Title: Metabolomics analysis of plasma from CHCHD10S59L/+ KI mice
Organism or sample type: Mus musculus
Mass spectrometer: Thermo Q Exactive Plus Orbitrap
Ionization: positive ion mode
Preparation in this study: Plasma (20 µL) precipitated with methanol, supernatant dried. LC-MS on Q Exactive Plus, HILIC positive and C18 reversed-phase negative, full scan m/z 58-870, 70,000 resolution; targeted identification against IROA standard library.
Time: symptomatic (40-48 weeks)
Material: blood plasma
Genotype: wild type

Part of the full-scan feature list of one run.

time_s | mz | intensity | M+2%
363 | 90.968 | 6.6e5 | -
363 | 201.093 | 3.4e5 | -
363 | 83.061 | 9.4e5 | -
363 | 199.991 | 3.5e5 | -
363 | 194.118 | 3.3e5 | -
363 | 61.041 | 5.1e5 | -
364 | 839.344 | 3.7e5 | -
364 | 230.064 | 1.3e6 | -
364 | 805.349 | 1.1e6 | -
364 | 156.063 | 3.9e5 | -
364 | 327.117 | 2.8e5 | -
364 | 417.881 | 2.8e5 | -
364 | 840.846 | 2.5e5 | -
365 | 170.079 | 1.3e6 | -
365 | 703.367 | 4.6e5 | -
365 | 228.085 | 4.9e5 | -
365 | 669.373 | 2.4e5 | -
365 | 500.907 | 1.1e6 | -
365 | 771.356 | 9.1e5 | -
365 | 432.919 | 1.4e6 | -
365 | 364.932 | 9.7e5 | -
365 | 839.845 | 7.1e5 | -
366 | 364.122 | 5.7e5 | -
366 | 737.362 | 5.2e5 | -
366 | 668.872 | 7.3e5 | -
366 | 772.859 | 5.0e5 | -
366 | 692.837 | 3.6e5 | -
366 | 216.923 | 1.8e6 | -
366 | 488.874 | 6.9e5 | -
366 | 624.849 | 6.1e5 | -
366 | 556.861 | 6.0e5 | -
366 | 760.824 | 3.4e5 | -
367 | 132.004 | 1.1e6 | -
367 | 281.905 | 6.1e5 | -
367 | 184.058 | 3.5e5 | -
367 | 422.883 | 3.3e5 | -
367 | 420.886 | 9.5e5 | -
367 | 352.898 | 6.1e5 | -
368 | 218.920 | 5.5e5 | -
368 | 349.893 | 2.6e5 | -
368 | 158.985 | 2.7e5 | -
369 | 319.151 | 3.4e5 | -
370 | 202.069 | 2.4e5 | -
370 | 211.069 | 4.5e5 | -
370 | 61.041 | 5.2e5 | -
370 | 86.061 | 5.0e5 | -
370 | 200.053 | 2.7e5 | -
370 | 302.197 | 2.4e5 | -
370 | 645.301 | 6.4e5 | -
370 | 261.132 | 2.8e5 | -
371 | 623.319 | 1.1e6 | 7
371 | 215.126 | 3.2e5 | -
371 | 713.289 | 2.9e5 | -
372 | 583.326 | 1.2e6 | 7
372 | 601.337 | 6.1e5 | -
372 | 103.055 | 2.6e5 | -
372 | 80.949 | 1.2e6 | -
372 | 113.071 | 2.5e5 | -
372 | 270.065 | 2.7e5 | -
373 | 173.056 | 2.4e5 | -
373 | 82.946 | 4.2e5 | -
374 | 61.041 | 5.0e5 | -
374 | 310.020 | 2.7e5 | -
374 | 141.066 | 7.7e5 | -
374 | 266.056 | 7.2e5 | -
374 | 288.038 | 3.4e5 | -
374 | 123.056 | 2.9e5 | -
374 | 267.117 | 2.8e5 | -
375 | 167.093 | 6.4e5 | -
375 | 118.066 | 4.4e5 | 16
375 | 61.041 | 5.0e5 | -
375 | 74.061 | 4.8e5 | -
375 | 132.066 | 3.1e5 | -
375 | 278.038 | 2.8e5 | -
375 | 549.989 | 2.6e5 | -
376 | 288.218 | 4.7e5 | -
376 | 59.061 | 3.1e5 | -
376 | 482.001 | 2.9e5 | -
376 | 118.066 | 4.9e5 | 14
376 | 149.060 | 3.3e5 | -
377 | 248.126 | 4.6e5 | -
377 | 414.014 | 2.7e5 | -
377 | 80.949 | 7.7e5 | -
377 | 61.041 | 5.4e5 | -
377 | 617.977 | 2.5e5 | -
378 | 80.949 | 7.3e5 | -
378 | 150.128 | 4.7e5 | -
378 | 82.946 | 2.6e5 | -
378 | 136.112 | 5.9e5 | -
379 | 289.101 | 5.4e5 | -
379 | 366.276 | 2.4e5 | -
379 | 230.064 | 1.0e6 | -
379 | 347.232 | 4.9e5 | -
379 | 102.128 | 3.4e5 | -
379 | 252.075 | 2.8e5 | -
380 | 362.242 | 4.2e5 | -
380 | 173.165 | 2.4e5 | -
380 | 61.041 | 5.9e5 | -
381 | 181.109 | 8.1e5 | -
381 | 74.061 | 4.9e5 | -
381 | 124.087 | 4.8e5 | -
381 | 432.323 | 2.7e5 | -
381 | 282.230 | 8.7e5 | -
381 | 113.071 | 5.0e5 | -
381 | 158.118 | 4.2e5 | -
381 | 196.145 | 3.9e5 | -
381 | 59.061 | 3.9e5 | -
381 | 70.066 | 3.8e5 | -
381 | 184.170 | 2.7e5 | -
381 | 237.197 | 2.3e5 | -
381 | 214.144 | 3.3e5 | -
382 | 86.061 | 6.5e5 | -
382 | 144.983 | 5.8e5 | -
382 | 479.303 | 4.7e5 | -
382 | 70.066 | 3.6e5 | -
382 | 283.112 | 2.4e5 | -
382 | 128.071 | 1.8e6 | -
382 | 182.986 | 7.8e5 | -
382 | 114.092 | 5.1e5 | -
382 | 194.118 | 5.0e5 | -
382 | 158.154 | 4.0e5 | -
382 | 130.159 | 3.7e5 | -
382 | 130.123 | 2.9e5 | -
383 | 223.142 | 9.9e5 | -
383 | 555.295 | 6.0e5 | -
383 | 573.305 | 3.1e5 | -
383 | 141.959 | 3.9e5 | -
383 | 347.232 | 8.4e5 | -
383 | 318.241 | 6.6e5 | -
383 | 104.108 | 4.3e5 | -
383 | 200.053 | 3.7e5 | -
383 | 111.056 | 3.5e5 | -
383 | 125.071 | 3.4e5 | -
383 | 320.257 | 2.9e5 | -
383 | 325.250 | 2.8e5 | -
383 | 95.061 | 2.7e5 | -
383 | 296.259 | 2.5e5 | -
384 | 176.129 | 3.8e5 | -
384 | 158.964 | 9.5e5 | -
385 | 140.071 | 3.1e5 | -
385 | 143.082 | 4.0e5 | -
385 | 74.061 | 4.6e5 | -
385 | 237.158 | 4.5e5 | -
385 | 59.061 | 4.3e5 | -
385 | 347.232 | 3.6e5 | -
385 | 318.241 | 2.5e5 | -
386 | 282.280 | 3.6e5 | -
387 | 423.230 | 2.7e5 | -
388 | 115.124 | 2.3e5 | -
388 | 288.171 | 3.2e5 | -
388 | 301.213 | 2.8e5 | -
389 | 230.064 | 1.0e6 | -
389 | 202.069 | 3.2e5 | -
389 | 158.964 | 6.0e5 | -
389 | 497.348 | 8.1e5 | 5
390 | 319.151 | 3.0e5 | -
390 | 347.232 | 2.7e5 | -
390 | 150.078 | 3.1e5 | -
391 | 364.122 | 4.9e5 | -
391 | 246.207 | 3.8e5 | -
391 | 211.069 | 3.3e5 | -
391 | 80.949 | 6.8e5 | -
391 | 113.071 | 5.8e5 | -
391 | 143.082 | 5.8e5 | -
391 | 97.040 | 4.6e5 | -
391 | 170.118 | 4.1e5 | -
391 | 114.067 | 4.1e5 | -
391 | 81.046 | 3.8e5 | -
391 | 99.056 | 2.6e5 | -
391 | 111.092 | 2.4e5 | -
392 | 449.373 | 7.2e5 | -
392 | 427.391 | 3.9e5 | -
393 | 492.252 | 3.1e5 | -
393 | 70.066 | 3.8e5 | -
393 | 184.986 | 2.6e5 | -
393 | 475.366 | 1.3e6 | 4
393 | 215.176 | 3.5e5 | -
394 | 177.070 | 2.6e5 | -
395 | 87.101 | 9.4e5 | -
395 | 312.041 | 8.6e5 | -
395 | 314.281 | 2.5e5 | -
395 | 61.041 | 5.0e5 | -
395 | 115.087 | 2.4e5 | -
396 | 185.165 | 1.8e6 | -
396 | 273.218 | 3.5e5 | -
397 | 112.076 | 4.7e5 | -
397 | 83.061 | 1.4e6 | -
398 | 246.207 | 6.1e5 | -
398 | 61.041 | 5.1e5 | -
398 | 143.082 | 3.6e5 | -
398 | 113.071 | 2.9e5 | -
398 | 97.040 | 2.8e5 | -
399 | 112.076 | 5.3e5 | -
399 | 223.989 | 3.6e5 | -
399 | 423.230 | 3.8e5 | -
400 | 116.108 | 8.1e5 | -
400 | 172.095 | 9.9e5 | -
400 | 86.061 | 5.7e5 | -
400 | 132.066 | 2.5e5 | -
401 | 338.245 | 1.5e6 | -
401 | 143.082 | 4.3e5 | -
401 | 230.064 | 3.8e5 | -
401 | 114.092 | 5.3e5 | -
401 | 360.227 | 4.7e5 | -
401 | 249.160 | 4.2e5 | -
401 | 144.983 | 3.9e5 | -
401 | 125.071 | 3.2e5 | -
401 | 139.988 | 2.6e5 | -
401 | 325.250 | 2.4e5 | -
402 | 72.082 | 1.0e6 | -
402 | 399.360 | 5.3e5 | -
402 | 126.067 | 2.6e5 | -
402 | 421.341 | 1.1e6 | 4
402 | 226.046 | 1.6e6 | -
402 | 61.041 | 4.5e5 | -
402 | 362.021 | 2.6e5 | -
403 | 124.087 | 3.8e5 | -
403 | 100.113 | 2.4e5 | -
403 | 123.045 | 9.0e5 | -
403 | 119.050 | 7.1e5 | -
403 | 74.097 | 1.4e6 | -
403 | 147.044 | 4.4e5 | -
404 | 104.108 | 2.4e5 | -
404 | 437.315 | 2.9e5 | -
404 | 854.574 | 2.6e5 | 31
404 | 242.020 | 6.7e5 | -
404 | 818.609 | 3.2e5 | 18
404 | 526.294 | 9.6e5 | 6
405 | 257.994 | 9.2e5 | -
405 | 132.066 | 3.0e5 | -
405 | 156.042 | 2.4e5 | -
405 | 233.079 | 2.3e5 | -
406 | 564.250 | 2.5e5 | -
407 | 208.014 | 1.1e6 | 16
407 | 86.061 | 5.1e5 | -
408 | 112.896 | 1.7e6 | -
408 | 280.819 | 7.6e5 | -
408 | 114.893 | 5.8e5 | -
408 | 282.817 | 4.0e5 | -
408 | 778.645 | 2.8e5 | -
408 | 448.742 | 2.7e5 | -
408 | 534.701 | 2.7e5 | -
408 | 450.740 | 2.3e5 | -
408 | 83.061 | 6.8e5 | -
408 | 798.615 | 5.0e5 | -
408 | 796.617 | 1.6e6 | -
409 | 79.990 | 3.7e5 | -
409 | 526.759 | 8.3e5 | 49
409 | 216.064 | 6.4e5 | -
409 | 502.294 | 4.8e5 | -
409 | 358.836 | 4.6e5 | -
409 | 540.250 | 3.0e5 | -
409 | 534.702 | 2.9e5 | -
409 | 712.655 | 1.7e6 | 29
409 | 546.729 | 1.5e6 | 13
409 | 294.844 | 1.4e6 | -
409 | 462.767 | 8.9e5 | -
409 | 442.797 | 7.9e5 | -
409 | 126.921 | 4.5e5 | -
409 | 610.721 | 3.9e5 | -
409 | 378.806 | 2.5e5 | -
409 | 694.683 | 2.5e5 | -
409 | 210.883 | 7.5e5 | -
410 | 711.660 | 2.7e5 | -
410 | 790.577 | 2.5e5 | -
411 | 61.041 | 4.2e5 | -
411 | 630.691 | 5.3e5 | -
411 | 86.061 | 5.2e5 | -
411 | 74.097 | 3.4e5 | -
411 | 828.533 | 2.4e5 | -
411 | 313.853 | 4.9e5 | -
411 | 188.069 | 4.5e5 | -
411 | 532.704 | 3.9e5 | -
411 | 190.912 | 6.2e5 | -
411 | 276.872 | 4.1e5 | -
411 | 444.795 | 2.6e5 | -
412 | 520.282 | 3.5e5 | -
413 | 482.326 | 6.8e5 | -
413 | 820.624 | 3.9e5 | -
413 | 74.097 | 3.7e5 | -
413 | 104.071 | 2.3e5 | -
413 | 766.578 | 8.2e5 | -
413 | 804.532 | 4.7e5 | 19
413 | 862.575 | 2.3e5 | -
414 | 824.620 | 1.1e6 | 21
414 | 818.609 | 4.7e5 | -
414 | 830.573 | 1.4e6 | -
414 | 112.896 | 1.4e6 | -
414 | 409.284 | 9.6e5 | 9
414 | 868.528 | 3.9e5 | -
414 | 518.265 | 3.5e5 | -
414 | 98.985 | 3.5e5 | -
415 | 125.000 | 4.0e5 | -
415 | 371.328 | 6.1e5 | -
415 | 822.599 | 3.8e5 | -
415 | 480.310 | 8.4e5 | -
416 | 376.201 | 1.2e6 | -
416 | 225.971 | 1.1e6 | -
416 | 114.032 | 6.2e5 | -
416 | 339.248 | 2.8e5 | -
416 | 818.571 | 2.7e5 | -
416 | 820.588 | 1.6e6 | -
416 | 151.144 | 9.1e5 | -
416 | 98.985 | 6.0e5 | -
416 | 83.061 | 9.3e5 | -
416 | 61.041 | 4.3e5 | -
416 | 104.053 | 5.9e5 | -
417 | 338.245 | 1.5e6 | -
417 | 98.985 | 8.5e5 | -
417 | 797.627 | 3.8e5 | -
417 | 77.080 | 2.5e5 | -
417 | 125.000 | 1.0e6 | -
417 | 838.634 | 8.6e5 | -
417 | 60.045 | 3.6e5 | -
417 | 151.062 | 2.8e5 | -
418 | 133.032 | 8.1e5 | -
418 | 152.054 | 2.3e5 | -
418 | 805.973 | 2.3e5 | -
418 | 792.593 | 1.7e6 | -
418 | 98.985 | 8.9e5 | -
418 | 842.663 | 2.4e5 | -
419 | 828.554 | 1.1e6 | 48
419 | 516.250 | 5.2e5 | -
419 | 793.596 | 8.0e5 | -
419 | 842.514 | 5.0e5 | -
419 | 840.649 | 4.5e5 | -
419 | 794.571 | 6.2e5 | -
419 | 834.545 | 5.2e5 | -
419 | 61.041 | 4.4e5 | -
420 | 132.102 | 1.5e6 | -
420 | 125.000 | 1.1e6 | -
420 | 83.061 | 1.0e6 | -
420 | 826.634 | 5.2e5 | -
420 | 83.061 | 1.0e6 | -
421 | 826.598 | 4.7e5 | -
421 | 823.533 | 1.7e6 | -
421 | 125.000 | 1.3e6 | -
421 | 792.556 | 6.6e5 | -
422 | 492.250 | 3.8e5 | -
422 | 827.602 | 3.1e5 | -
422 | 98.985 | 1.1e6 | -
422 | 797.628 | 2.8e5 | -
422 | 106.087 | 1.6e6 | -
422 | 86.061 | 5.4e5 | -
423 | 74.097 | 4.9e5 | -
423 | 766.578 | 3.4e5 | -
423 | 779.544 | 3.1e5 | -
423 | 802.539 | 2.8e5 | -
423 | 260.186 | 2.7e5 | -
423 | 263.097 | 2.5e5 | -
424 | 744.591 | 4.3e5 | -
424 | 778.541 | 5.6e5 | -
424 | 768.557 | 5.5e5 | -
424 | 834.588 | 1.6e6 | 26
424 | 838.575 | 1.2e6 | 46
424 | 742.577 | 1.0e6 | -
424 | 833.576 | 2.7e5 | -
424 | 132.102 | 1.5e6 | -
425 | 237.087 | 5.9e5 | -
425 | 832.572 | 4.9e5 | -
426 | 88.076 | 1.2e6 | -
426 | 798.566 | 5.6e5 | -
426 | 74.061 | 5.2e5 | -
427 | 158.154 | 2.9e5 | -
427 | 149.100 | 1.3e6 | -
427 | 86.096 | 2.6e5 | -
428 | 786.030 | 5.1e5 | -
428 | 774.639 | 3.5e5 | -
428 | 166.063 | 3.0e5 | -
428 | 770.609 | 1.0e6 | -
428 | 787.195 | 4.5e5 | -
428 | 468.346 | 2.5e5 | -
428 | 329.006 | 2.5e5 | -
428 | 144.066 | 1.8e6 | -
428 | 112.076 | 7.2e5 | -
429 | 813.552 | 3.9e5 | -
429 | 158.099 | 2.4e5 | -
429 | 820.525 | 1.5e6 | -
429 | 173.092 | 4.4e5 | -
429 | 815.565 | 3.4e5 | -
429 | 848.584 | 3.0e5 | -
429 | 158.118 | 2.5e5 | -
429 | 180.112 | 2.4e5 | -
429 | 170.118 | 2.3e5 | -
429 | 754.542 | 3.4e5 | -
430 | 821.530 | 8.4e5 | -
430 | 240.233 | 6.2e5 | -
430 | 804.552 | 3.9e5 | -
430 | 381.252 | 6.1e5 | -
430 | 810.543 | 1.2e6 | 74
430 | 794.511 | 1.1e6 | -
430 | 844.608 | 3.0e5 | -
431 | 144.982 | 2.8e5 | -
431 | 718.576 | 2.7e5 | -
431 | 215.085 | 3.8e5 | -
431 | 166.087 | 4.5e5 | -
431 | 327.009 | 3.3e5 | -
431 | 217.108 | 3.3e5 | -
431 | 789.545 | 2.8e5 | -
431 | 144.102 | 2.7e5 | -
